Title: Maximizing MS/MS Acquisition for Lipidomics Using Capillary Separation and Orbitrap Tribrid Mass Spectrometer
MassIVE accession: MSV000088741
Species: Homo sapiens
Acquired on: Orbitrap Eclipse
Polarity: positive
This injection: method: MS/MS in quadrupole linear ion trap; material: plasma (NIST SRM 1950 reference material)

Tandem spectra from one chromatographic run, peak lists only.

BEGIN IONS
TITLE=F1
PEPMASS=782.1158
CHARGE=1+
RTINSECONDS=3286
86.0651 5
125.0410 3
184.1100 100
426.7160 2
442.6900 2
467.7141 2
468.7380 4
483.9070 3
510.9300 7
525.6891 2
526.0800 4
553.0010 27
558.2740 2
584.9661 13
588.8720 2
END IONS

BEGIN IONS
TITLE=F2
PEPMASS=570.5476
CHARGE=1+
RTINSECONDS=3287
66.9981 36
69.0550 38
71.0790 71
81.0240 76
84.9970 53
88.0700 23
89.0530 46
95.0720 100
96.0960 27
97.0791 52
111.1490 33
121.1190 40
123.0231 36
133.1380 21
135.1440 19
158.0701 27
225.1610 98
272.2800 62
END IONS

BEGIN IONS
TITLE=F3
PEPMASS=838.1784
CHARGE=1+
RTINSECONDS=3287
85.9850 9
121.0250 10
177.8410 9
184.0331 100
298.9601 15
387.0941 17
397.1030 11
470.0380 10
470.5061 10
482.9861 10
510.5000 10
510.9561 34
528.6950 10
552.9600 97
557.9360 13
583.9620 15
584.8080 41
809.8691 15
END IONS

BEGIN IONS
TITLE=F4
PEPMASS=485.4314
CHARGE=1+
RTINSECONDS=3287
58.9071 100
83.9320 3
101.0160 6
102.0900 54
184.0660 3
201.9781 8
285.1750 5
301.9720 3
317.2770 3
355.0440 5
356.8510 4
357.3590 4
357.7960 9
373.8790 5
401.3651 7
401.9440 12
423.3320 3
429.7590 3
END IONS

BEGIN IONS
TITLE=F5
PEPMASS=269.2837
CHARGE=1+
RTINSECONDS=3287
54.8910 30
56.9510 7
69.0770 4
80.9621 4
83.0981 4
85.0700 3
97.0591 3
99.0731 100
123.0581 2
125.0350 2
END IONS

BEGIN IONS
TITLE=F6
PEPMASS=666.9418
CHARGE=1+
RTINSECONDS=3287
147.1161 10
149.1101 13
161.1960 9
189.0950 5
243.1670 10
259.2440 8
368.9641 5
369.4190 100
445.8581 6
458.7560 21
472.8050 8
473.8481 5
500.8920 24
515.7850 13
529.9780 8
542.9140 28
624.7760 17
625.1460 6
END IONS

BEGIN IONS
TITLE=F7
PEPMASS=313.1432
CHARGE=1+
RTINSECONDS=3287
54.9341 69
56.9841 33
71.0680 29
81.0630 52
91.0020 68
92.0051 44
97.0601 26
121.1310 63
139.1320 100
149.0610 59
149.9611 27
150.9360 25
158.9820 22
184.9960 25
203.0650 70
225.0630 37
226.0530 87
227.0641 22
END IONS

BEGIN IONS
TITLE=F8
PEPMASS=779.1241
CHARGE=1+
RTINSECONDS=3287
88.0320 98
102.0910 62
429.7820 70
470.9500 98
486.0840 35
486.8350 70
487.1421 40
513.8260 69
516.8900 37
518.0150 43
525.0740 36
544.9000 42
550.0150 75
581.9811 100
609.0390 46
613.9180 34
718.7700 48
719.0781 71
END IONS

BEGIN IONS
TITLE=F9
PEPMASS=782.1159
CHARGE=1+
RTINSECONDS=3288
86.0740 3
88.0791 39
89.0940 6
184.0841 100
185.1170 15
385.8900 3
442.7510 4
468.7690 3
511.8141 6
512.3691 3
526.7581 5
527.1280 4
552.8441 3
553.1591 3
553.9060 16
554.2261 12
585.9330 14
653.9900 3
END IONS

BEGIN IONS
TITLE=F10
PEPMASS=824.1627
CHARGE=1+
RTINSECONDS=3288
101.8620 17
184.1770 36
356.9950 18
384.6821 15
412.7960 21
426.8250 26
468.9590 25
510.8970 29
524.0970 22
525.6550 19
552.8930 100
583.8801 18
585.0340 59
598.0600 15
614.2240 20
699.0330 20
765.3741 18
806.3820 18
END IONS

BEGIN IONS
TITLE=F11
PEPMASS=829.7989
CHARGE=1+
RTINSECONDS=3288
81.0890 5
83.0970 4
105.0510 3
109.0920 4
111.0130 5
121.0941 7
124.9960 3
184.0831 45
185.0240 4
413.9690 3
523.4410 40
523.8450 10
570.5370 100
571.0160 10
646.4180 4
676.0790 3
793.9880 5
829.7891 11
END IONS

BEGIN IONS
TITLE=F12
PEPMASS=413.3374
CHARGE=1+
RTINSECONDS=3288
56.9880 15
58.8890 9
71.0700 24
74.0740 13
85.0361 36
100.0170 10
101.0760 11
102.0851 100
111.0320 12
121.1200 9
128.9901 15
249.1351 14
267.2000 15
276.9440 10
295.2830 10
357.6820 39
358.1760 9
385.7210 10
END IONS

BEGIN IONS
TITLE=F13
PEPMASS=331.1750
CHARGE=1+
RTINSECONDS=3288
56.9370 14
72.9060 8
81.0140 13
91.0701 12
97.0881 6
98.9570 100
102.1101 8
107.9391 8
109.1120 6
111.0211 6
117.0321 10
121.0241 5
148.9740 10
177.0250 8
229.0631 7
255.1861 5
270.7140 6
313.2291 9
END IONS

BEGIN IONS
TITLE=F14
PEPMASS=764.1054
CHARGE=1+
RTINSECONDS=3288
103.1171 18
287.3360 9
384.7290 10
414.4831 9
426.2510 8
454.3790 23
454.7230 8
464.3220 7
466.7791 9
488.0180 9
496.8791 35
511.8530 9
525.8330 10
538.9560 24
548.9220 10
567.5500 10
620.8590 100
748.6190 7
END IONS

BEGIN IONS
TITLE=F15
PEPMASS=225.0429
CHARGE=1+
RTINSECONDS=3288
56.9741 7
69.0870 5
71.0670 3
72.9891 38
81.0310 3
83.0520 100
95.1000 5
97.0450 3
98.9820 2
100.0390 14
107.0650 6
109.1230 3
121.0950 7
123.0671 3
125.0380 2
140.9880 2
191.0850 2
209.0430 4
END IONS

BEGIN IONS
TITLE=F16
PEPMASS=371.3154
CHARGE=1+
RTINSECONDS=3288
72.9950 77
73.9550 12
74.9430 12
90.9940 64
92.9731 14
101.0690 11
111.0070 25
129.0160 22
130.0460 11
148.9540 14
284.7420 16
285.0981 28
286.1021 18
287.1290 100
300.9680 12
355.0290 16
356.9700 40
359.7210 33
END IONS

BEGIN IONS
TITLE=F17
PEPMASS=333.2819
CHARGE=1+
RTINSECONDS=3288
56.9970 56
71.0210 51
95.0691 17
97.1330 35
99.0130 33
109.1481 42
111.0320 22
118.9720 67
120.9710 27
123.0720 29
133.0650 44
147.0311 17
148.9860 37
163.0620 60
197.0031 100
204.9750 17
245.1891 27
315.1831 50
END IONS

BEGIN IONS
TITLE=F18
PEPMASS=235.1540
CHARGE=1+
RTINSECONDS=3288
56.9681 100
58.9690 3
81.0410 4
95.0010 5
97.0940 3
101.0691 6
107.1481 3
118.1020 3
119.0141 4
123.0311 7
146.9970 4
161.0811 6
175.0920 4
179.0860 97
180.0840 3
192.9500 3
217.0850 7
219.1960 4
END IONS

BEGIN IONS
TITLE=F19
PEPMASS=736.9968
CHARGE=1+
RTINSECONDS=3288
74.0350 41
102.0201 81
184.1351 27
382.7071 34
424.6530 22
466.8660 30
481.8790 37
499.0280 16
508.7600 65
509.1270 27
524.0710 48
526.5400 14
537.1390 19
550.9741 100
583.0430 17
619.7950 41
656.7620 49
657.1490 18
END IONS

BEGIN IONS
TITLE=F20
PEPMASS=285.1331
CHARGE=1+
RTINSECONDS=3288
54.9891 31
57.0321 89
62.9851 40
68.9820 24
71.0330 34
80.9400 42
85.0711 40
88.0760 54
89.0030 28
95.0720 25
98.9400 86
109.0940 23
142.0190 67
143.0401 66
144.0361 75
160.9520 23
268.9170 100
270.8970 36
END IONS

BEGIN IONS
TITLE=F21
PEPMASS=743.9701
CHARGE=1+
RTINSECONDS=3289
356.8380 10
384.7470 13
385.1420 8
399.7290 13
412.7380 51
427.9221 20
428.9830 11
441.7300 8
454.8640 51
468.8340 9
469.8060 24
496.9220 61
511.8670 70
526.0020 23
538.8600 80
539.2711 14
579.1451 9
620.9660 100
END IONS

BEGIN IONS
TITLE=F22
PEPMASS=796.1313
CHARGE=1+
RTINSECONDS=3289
86.1061 9
184.0770 80
356.8391 17
384.8470 10
415.4241 13
426.7511 20
440.8700 9
441.9321 10
468.7810 53
483.8090 13
510.8150 12
525.7941 22
526.1630 18
552.9250 100
556.3611 10
584.1431 11
585.0010 67
630.1041 9
END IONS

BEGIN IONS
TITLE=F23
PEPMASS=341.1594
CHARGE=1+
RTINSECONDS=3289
54.9681 20
57.0210 10
68.9250 2
71.1010 6
72.9641 75
74.9980 3
81.0040 4
83.0340 4
85.0600 4
91.0490 80
95.0360 5
97.1351 4
99.0321 100
102.0210 2
113.1251 2
250.1550 3
299.2101 3
324.9800 32
END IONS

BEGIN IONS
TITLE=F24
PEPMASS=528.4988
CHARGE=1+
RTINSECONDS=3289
85.0000 4
86.0571 2
102.1250 100
103.0920 19
104.0780 27
184.1501 36
408.8670 2
445.6591 2
511.3510 5
END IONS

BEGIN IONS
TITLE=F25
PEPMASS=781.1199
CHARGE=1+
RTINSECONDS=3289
89.0290 12
184.0640 40
383.9151 12
439.9060 8
440.8540 10
442.8860 10
467.7330 16
468.0480 13
483.8091 9
485.2310 12
509.8121 41
515.0550 9
524.6210 20
525.1560 14
552.0000 100
556.7451 11
583.7191 23
584.1650 23
END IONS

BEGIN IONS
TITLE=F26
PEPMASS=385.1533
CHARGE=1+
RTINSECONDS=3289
90.9140 24
98.9230 11
148.9031 29
150.9880 10
167.0901 19
221.1660 14
222.0640 12
223.0630 34
225.0480 49
226.0360 23
227.0110 100
228.9380 17
239.0571 31
241.0090 41
297.0060 16
299.0601 21
300.9520 30
358.7141 53
END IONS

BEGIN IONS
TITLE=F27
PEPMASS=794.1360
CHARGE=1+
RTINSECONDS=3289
102.1141 100
184.0710 33
205.1511 6
383.3181 4
426.9861 6
438.8740 4
441.9030 5
465.6941 5
508.9010 6
509.8730 5
523.8420 9
544.8150 5
550.9980 21
557.4211 4
580.1560 4
582.8491 4
592.1780 6
651.0161 5
END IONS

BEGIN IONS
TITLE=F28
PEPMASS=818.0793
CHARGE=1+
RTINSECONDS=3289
184.1460 27
355.6670 10
356.8061 16
385.0230 19
442.7491 16
457.7931 9
468.7390 29
469.1930 12
479.9530 14
483.1341 9
510.9950 37
524.1440 10
525.8560 28
527.1130 15
552.9700 100
584.8240 15
619.9900 9
758.0690 9
END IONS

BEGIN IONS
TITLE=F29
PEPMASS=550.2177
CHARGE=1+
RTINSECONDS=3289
221.1430 3
222.0380 4
223.0140 4
226.0220 2
227.0470 3
239.1050 3
240.1241 4
241.0190 4
242.0850 3
297.0410 2
301.1081 3
356.7310 36
383.6690 3
384.7621 100
425.7260 3
426.8340 67
468.9100 43
510.9880 17
END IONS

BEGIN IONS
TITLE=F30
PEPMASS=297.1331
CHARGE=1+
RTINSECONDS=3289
54.8981 24
56.8941 19
68.9920 10
70.9831 8
72.8971 28
74.9591 9
80.9751 9
85.0280 7
91.0630 24
93.0800 6
97.0660 6
225.1200 44
225.9880 25
227.0040 100
228.9691 11
279.1530 7
281.0930 6
283.0461 14
END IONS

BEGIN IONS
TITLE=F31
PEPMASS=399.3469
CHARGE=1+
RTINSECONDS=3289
56.9860 19
70.9830 9
83.0820 9
88.0690 100
102.0670 10
110.9870 9
128.9810 10
165.2000 8
221.2151 13
239.0741 7
249.1780 24
266.9780 8
277.0031 23
295.1601 18
356.4420 17
356.8460 28
358.6721 30
373.0500 25
END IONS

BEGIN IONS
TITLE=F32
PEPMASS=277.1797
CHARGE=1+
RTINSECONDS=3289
57.0350 60
57.9500 30
90.9621 20
119.8830 25
122.0270 20
123.1151 21
132.1420 20
157.8561 39
158.9870 21
161.2060 23
165.0071 31
166.0220 26
178.1120 35
184.0441 29
222.0870 49
235.2200 26
236.0160 100
260.0470 20
END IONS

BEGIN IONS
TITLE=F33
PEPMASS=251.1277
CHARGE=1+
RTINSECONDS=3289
56.8920 11
58.8961 100
69.0690 3
95.0591 11
97.0611 3
98.9761 23
104.9881 4
107.1001 3
117.1060 3
120.0260 9
149.0650 24
151.9910 3
152.9620 6
163.0120 7
174.9410 4
195.1360 5
205.2221 3
233.0660 9
END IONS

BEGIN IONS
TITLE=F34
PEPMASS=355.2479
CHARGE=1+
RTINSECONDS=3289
56.9460 17
68.9460 11
71.0310 12
73.0340 74
74.0341 30
83.0680 9
88.0610 9
91.0451 71
92.0411 22
95.0970 11
102.1340 27
111.0670 10
161.0280 9
249.0541 24
268.1411 11
269.8740 18
285.0710 41
285.9840 100
END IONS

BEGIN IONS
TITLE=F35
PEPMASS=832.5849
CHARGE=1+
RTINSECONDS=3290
73.0650 9
86.0700 13
146.9520 22
148.9920 15
183.9951 100
221.0511 8
225.0331 7
239.1560 16
284.9211 14
298.9211 27
299.3280 8
355.1220 74
359.0131 13
415.0140 11
415.4100 7
649.5120 90
649.8911 7
773.4901 15
END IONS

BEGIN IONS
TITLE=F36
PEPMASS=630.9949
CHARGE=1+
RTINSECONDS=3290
355.0240 15
355.8370 100
370.4260 32
370.8130 25
397.7510 29
398.8340 24
411.7110 17
412.6520 36
421.6861 18
439.7001 58
440.0030 36
453.7480 15
454.7270 20
455.0980 14
469.0000 15
481.9371 45
496.8021 16
611.3130 13
END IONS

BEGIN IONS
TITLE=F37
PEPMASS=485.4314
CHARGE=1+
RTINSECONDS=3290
58.9881 23
59.9861 100
73.9941 4
88.1171 18
102.0530 19
148.8390 3
357.6871 3
358.7491 5
403.0521 7
430.3040 3
432.0400 3
END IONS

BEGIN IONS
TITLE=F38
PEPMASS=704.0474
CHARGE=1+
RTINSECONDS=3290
83.0950 26
184.0110 34
355.3970 44
400.4900 30
426.7161 41
468.7650 100
482.8081 29
495.9401 26
510.0210 29
511.0240 61
524.9250 34
525.7941 40
538.9761 27
552.9301 73
584.9850 26
619.9771 44
620.6970 50
621.1060 37
END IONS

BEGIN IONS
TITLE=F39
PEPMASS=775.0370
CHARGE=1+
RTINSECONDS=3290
184.0481 23
314.2460 24
315.3221 52
355.9860 28
383.6811 38
425.9120 40
440.9661 16
467.9850 62
483.0550 23
509.9010 100
513.8350 77
541.7921 23
542.1800 14
551.9360 14
563.8140 14
577.9400 54
605.0800 57
715.0400 60
END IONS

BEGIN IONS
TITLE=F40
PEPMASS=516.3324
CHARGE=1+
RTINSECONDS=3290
88.9470 9
102.1181 100
119.0500 13
327.2150 7
355.2450 13
498.4050 3
END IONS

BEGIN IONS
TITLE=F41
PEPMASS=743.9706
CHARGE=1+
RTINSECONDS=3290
88.0770 24
184.1320 20
286.1990 82
384.7340 14
386.7360 23
414.6700 47
429.6931 24
456.7290 26
470.9480 17
471.7600 29
498.8410 63
512.8101 21
513.8060 100
526.0161 14
527.7631 17
541.0060 96
621.9260 12
622.8491 98
END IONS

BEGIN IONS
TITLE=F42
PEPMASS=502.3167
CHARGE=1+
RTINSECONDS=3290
74.0440 11
88.0461 100
117.0520 2
119.0170 4
308.1840 2
END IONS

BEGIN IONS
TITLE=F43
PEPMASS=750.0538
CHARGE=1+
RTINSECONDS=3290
74.0280 4
87.9530 100
89.0190 9
414.0010 7
415.3290 6
424.7600 5
480.8960 12
508.8651 11
512.9850 10
539.5260 5
539.8950 5
548.2401 11
550.8870 8
623.2770 6
630.9460 28
672.7880 5
733.7961 8
742.2580 7
END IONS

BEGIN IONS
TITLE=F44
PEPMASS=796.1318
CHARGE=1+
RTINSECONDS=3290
103.1121 71
119.1501 21
184.0250 72
276.0380 20
398.9380 21
411.8791 23
429.1420 37
445.5000 25
512.9700 94
553.9301 53
554.9971 100
586.9661 93
587.7420 18
620.0560 18
632.9310 20
634.1971 31
659.2321 33
704.5701 26
END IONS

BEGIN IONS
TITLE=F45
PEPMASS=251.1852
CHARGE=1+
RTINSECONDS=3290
57.0300 46
59.0071 100
60.0150 21
87.1220 9
99.0310 13
101.1011 29
102.0450 31
120.1480 8
120.9350 10
148.9990 33
150.1570 21
152.1340 11
163.1681 12
196.1030 53
206.1941 15
224.0121 37
234.0230 58
235.0530 85
END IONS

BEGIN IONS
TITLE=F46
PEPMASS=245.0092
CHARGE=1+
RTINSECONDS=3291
54.9441 53
57.0331 30
69.0000 27
81.1060 27
83.0060 88
84.0500 81
99.0140 100
106.9870 37
114.0571 30
119.0090 91
121.0570 33
147.0981 33
160.9490 47
163.0730 33
174.9830 28
199.0310 26
201.0060 31
227.0871 34
END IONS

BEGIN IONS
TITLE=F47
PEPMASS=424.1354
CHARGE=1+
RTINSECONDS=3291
84.9860 10
88.1010 8
89.0610 9
98.9940 100
101.0591 7
127.1310 4
133.0891 8
138.0990 5
157.0941 4
169.1300 5
276.1490 7
288.1561 5
352.7910 4
354.0680 10
364.0750 14
381.3371 6
381.9720 6
382.3481 5
END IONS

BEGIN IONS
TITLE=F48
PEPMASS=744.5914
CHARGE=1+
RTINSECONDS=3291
184.0200 100
271.2921 3
412.9590 4
413.8090 5
428.7130 6
455.8130 4
470.7751 10
496.8251 6
497.7141 11
512.4980 7
512.8890 8
538.7601 14
539.8350 19
603.4681 22
603.8820 8
621.1870 3
621.7030 10
622.1111 13
END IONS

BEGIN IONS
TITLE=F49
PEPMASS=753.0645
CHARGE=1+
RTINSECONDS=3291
124.8730 6
183.9931 100
314.2430 9
385.6811 7
426.7900 6
427.1230 6
427.8701 10
440.9640 7
469.8311 6
483.0970 6
507.0800 6
510.9060 12
511.9970 11
548.7300 8
624.1531 8
633.7100 10
634.1310 11
712.1320 13
END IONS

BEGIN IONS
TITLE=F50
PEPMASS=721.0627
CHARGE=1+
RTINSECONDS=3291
89.0371 76
358.7780 49
386.9840 78
397.9791 53
402.9041 86
467.9470 62
496.8451 55
497.8201 59
499.1530 50
524.8170 68
525.9130 50
547.1320 68
576.8670 67
592.1160 96
599.4380 89
619.1960 70
660.7111 100
702.5981 57
END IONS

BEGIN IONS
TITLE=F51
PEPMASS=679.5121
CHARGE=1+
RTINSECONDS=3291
95.0281 12
209.0760 15
210.2370 10
327.2201 10
436.2120 13
439.3060 12
446.0120 10
495.0310 27
495.3361 53
551.3240 86
557.0470 14
599.7770 11
607.3781 64
607.7711 14
662.5500 100
663.1320 15
663.5370 64
663.8840 12
END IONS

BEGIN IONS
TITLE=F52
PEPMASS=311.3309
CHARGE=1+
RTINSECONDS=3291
56.9791 7
69.0760 3
72.8901 20
84.9620 2
91.0591 18
111.0410 2
221.0461 78
224.9801 42
226.9390 7
239.0181 100
END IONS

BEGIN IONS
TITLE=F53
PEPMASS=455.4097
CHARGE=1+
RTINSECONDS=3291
57.0290 22
71.0470 14
88.0970 25
101.0850 10
102.0510 17
149.1280 14
157.0650 11
167.0870 9
231.1400 100
284.3560 18
357.7021 19
371.7600 12
385.8190 15
395.2400 10
399.8100 9
413.4750 9
413.9311 21
437.1151 10
END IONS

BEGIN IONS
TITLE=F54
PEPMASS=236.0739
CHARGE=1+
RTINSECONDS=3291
55.9941 8
56.9881 100
58.9160 13
74.0560 9
89.0240 9
95.0390 52
102.0301 36
121.0111 12
123.9611 10
138.0661 7
140.9230 60
163.0210 6
176.1610 8
178.9641 48
180.0820 87
207.9511 8
218.1140 9
219.0570 90
END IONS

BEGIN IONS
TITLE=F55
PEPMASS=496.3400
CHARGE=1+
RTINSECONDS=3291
85.0670 3
86.0780 5
88.0510 4
89.0881 5
104.0611 78
123.1080 2
183.9980 100
258.2510 3
283.1181 5
313.1660 3
383.2330 4
384.2310 4
436.1781 2
440.2010 9
440.6781 3
460.2600 3
478.4590 14
496.3420 58
END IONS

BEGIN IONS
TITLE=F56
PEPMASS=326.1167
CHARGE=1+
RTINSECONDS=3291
57.0180 10
59.0060 23
71.0150 6
88.0880 8
89.1140 4
117.0261 4
121.1490 3
141.9840 3
146.9410 3
175.0350 3
183.1120 9
193.1470 3
201.1881 2
224.1690 3
227.7910 3
242.0650 100
284.1180 4
308.3710 3
END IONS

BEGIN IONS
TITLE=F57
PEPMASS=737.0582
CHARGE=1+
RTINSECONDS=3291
74.0260 18
102.1421 41
356.6671 12
384.7610 41
426.8420 33
455.9081 9
468.7740 26
469.0811 18
483.7981 20
510.8760 58
525.8611 47
539.9850 11
553.0071 100
557.8160 14
584.6360 11
617.0430 9
619.8920 35
658.9500 38
END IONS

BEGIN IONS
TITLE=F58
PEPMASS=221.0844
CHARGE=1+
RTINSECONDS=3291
44.9581 5
56.8921 6
72.9840 29
73.9480 4
74.9780 13
81.0500 3
91.0021 24
92.0490 4
93.0181 15
95.0460 4
111.1050 3
121.1010 5
145.0751 3
149.0331 100
177.0921 3
181.1501 4
205.1100 3
208.9530 9
END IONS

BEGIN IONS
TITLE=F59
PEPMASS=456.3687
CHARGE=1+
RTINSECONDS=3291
56.9901 10
71.1020 6
74.0620 100
84.9631 23
88.1180 44
100.0981 11
103.0841 8
116.9800 9
209.9721 7
212.2600 6
214.1390 9
232.2751 9
239.1801 8
241.0750 8
357.0681 7
359.0650 13
383.9330 6
414.9120 7
END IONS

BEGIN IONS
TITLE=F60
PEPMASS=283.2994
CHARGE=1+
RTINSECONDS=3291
54.9390 11
56.9320 2
88.1131 37
142.0020 100
END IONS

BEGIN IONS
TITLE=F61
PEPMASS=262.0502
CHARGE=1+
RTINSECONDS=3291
56.9960 16
99.0461 36
114.9671 7
123.0280 7
132.9941 12
141.0100 6
142.9570 6
155.1250 6
158.9001 29
162.2020 6
173.0821 8
177.9370 100
190.9631 7
206.0750 7
214.2441 14
215.9770 7
218.0291 18
244.3031 12
END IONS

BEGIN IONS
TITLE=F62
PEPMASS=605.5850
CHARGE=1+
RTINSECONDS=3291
69.0560 15
81.0300 23
83.0361 12
95.1270 15
97.0820 8
109.0980 14
121.0260 10
150.8970 8
225.2561 7
265.2710 8
299.1970 100
346.3620 78
414.8391 10
415.5100 13
456.7840 9
472.3921 9
499.7520 17
570.5600 53
END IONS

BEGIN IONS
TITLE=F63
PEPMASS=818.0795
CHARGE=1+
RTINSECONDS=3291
183.8100 28
184.1170 100
185.0400 18
356.4141 24
382.8711 25
383.9830 22
425.6941 17
429.0800 17
466.8531 23
468.1050 25
483.7171 32
508.7040 20
509.8220 43
524.9170 38
536.1711 19
552.0161 91
583.7800 16
584.1200 28
END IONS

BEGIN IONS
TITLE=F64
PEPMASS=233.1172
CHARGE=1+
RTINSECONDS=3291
56.9250 100
68.9820 23
81.0001 21
95.0100 22
100.0471 16
105.1340 35
121.0821 16
131.0550 16
135.1160 32
145.0880 27
158.9160 28
163.0880 19
173.1060 21
177.0960 34
187.1540 26
191.0260 35
205.2160 21
215.0800 28
END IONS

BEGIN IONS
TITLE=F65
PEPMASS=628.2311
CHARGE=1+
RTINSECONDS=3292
132.9490 36
149.0061 33
221.1481 71
222.2750 32
223.0431 62
225.0200 51
227.0311 100
238.9691 41
240.0881 77
240.9620 67
297.0450 74
298.3291 27
299.1360 27
300.9650 47
354.9570 51
355.3551 38
371.0261 53
610.5701 31
END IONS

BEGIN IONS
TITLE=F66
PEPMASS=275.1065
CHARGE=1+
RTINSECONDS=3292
56.9840 13
71.0570 13
86.9090 11
89.1240 14
95.0570 17
105.0780 100
107.0050 15
119.0460 9
121.1251 22
123.0641 11
133.1231 14
135.1071 11
147.1400 12
149.0511 30
175.0050 13
197.0380 47
215.0990 14
257.2120 30
END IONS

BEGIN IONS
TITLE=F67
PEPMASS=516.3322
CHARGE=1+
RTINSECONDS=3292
73.0410 9
84.9910 5
88.0471 17
89.0580 8
102.1100 100
103.0220 30
119.0471 7
166.9441 7
221.1250 25
224.9541 27
227.1730 6
239.1240 33
285.0300 5
295.1760 6
355.1210 10
356.2280 7
380.6630 6
456.2010 7
END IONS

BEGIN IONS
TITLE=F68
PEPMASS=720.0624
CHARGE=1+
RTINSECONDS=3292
88.1100 100
385.7770 10
386.7570 27
399.8340 12
415.7050 9
426.9290 18
445.5441 9
470.0240 14
472.9190 10
487.1790 14
497.7970 18
511.9500 22
523.7371 19
525.9250 23
530.2281 15
554.0100 13
595.9410 9
659.9630 22
END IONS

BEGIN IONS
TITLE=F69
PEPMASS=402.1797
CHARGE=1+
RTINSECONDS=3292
90.9230 13
98.9710 53
100.0191 21
149.0640 24
149.9990 16
167.0300 16
171.1931 13
221.0510 42
222.1040 48
225.0300 66
226.0450 100
227.0140 13
239.1030 43
240.0370 76
295.1551 25
296.0830 83
300.0790 40
314.0660 23
END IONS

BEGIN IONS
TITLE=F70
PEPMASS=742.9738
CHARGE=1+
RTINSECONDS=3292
183.9651 10
354.8550 9
383.7210 10
399.8780 10
411.7360 36
426.6750 26
453.4950 10
453.8440 29
468.8950 28
483.7290 11
495.8701 34
510.8160 59
524.9820 16
537.9351 100
553.9440 11
577.5390 11
577.9210 19
619.8690 78
END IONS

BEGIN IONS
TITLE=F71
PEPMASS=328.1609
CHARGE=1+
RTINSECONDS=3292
56.9990 9
71.0131 4
72.9880 9
74.0061 2
88.0931 3
90.0930 4
91.0061 6
98.9230 11
221.1050 80
223.1531 2
224.9910 38
227.0261 6
238.0960 4
239.0771 100
239.8430 4
252.0270 3
END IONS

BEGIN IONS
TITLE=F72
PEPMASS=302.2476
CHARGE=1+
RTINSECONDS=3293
54.9001 7
56.9920 8
69.0461 4
81.0850 3
85.1121 3
93.0470 3
95.0740 4
99.0291 100
102.1211 8
105.0641 4
107.0670 4
123.1320 4
141.0851 4
162.9780 6
186.1280 3
213.1370 14
274.0240 3
284.1680 3
END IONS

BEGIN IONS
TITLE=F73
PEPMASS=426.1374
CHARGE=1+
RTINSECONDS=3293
58.9390 3
71.0500 3
88.0290 7
101.0310 11
102.0380 2
184.0081 3
210.2340 2
229.0410 11
271.0370 10
349.0460 4
354.6960 6
355.2990 6
355.8410 100
369.7760 3
370.1901 3
383.4610 14
383.8250 18
408.3840 2
END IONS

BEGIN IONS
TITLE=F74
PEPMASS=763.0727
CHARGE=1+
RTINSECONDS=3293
87.9600 21
102.1270 100
184.0480 16
186.0091 8
241.2931 7
286.2811 27
411.7631 7
429.0730 13
454.9870 8
478.1470 8
508.9010 6
510.9030 14
534.8380 8
559.7350 6
619.3080 6
619.8630 17
620.2210 14
621.0910 8
END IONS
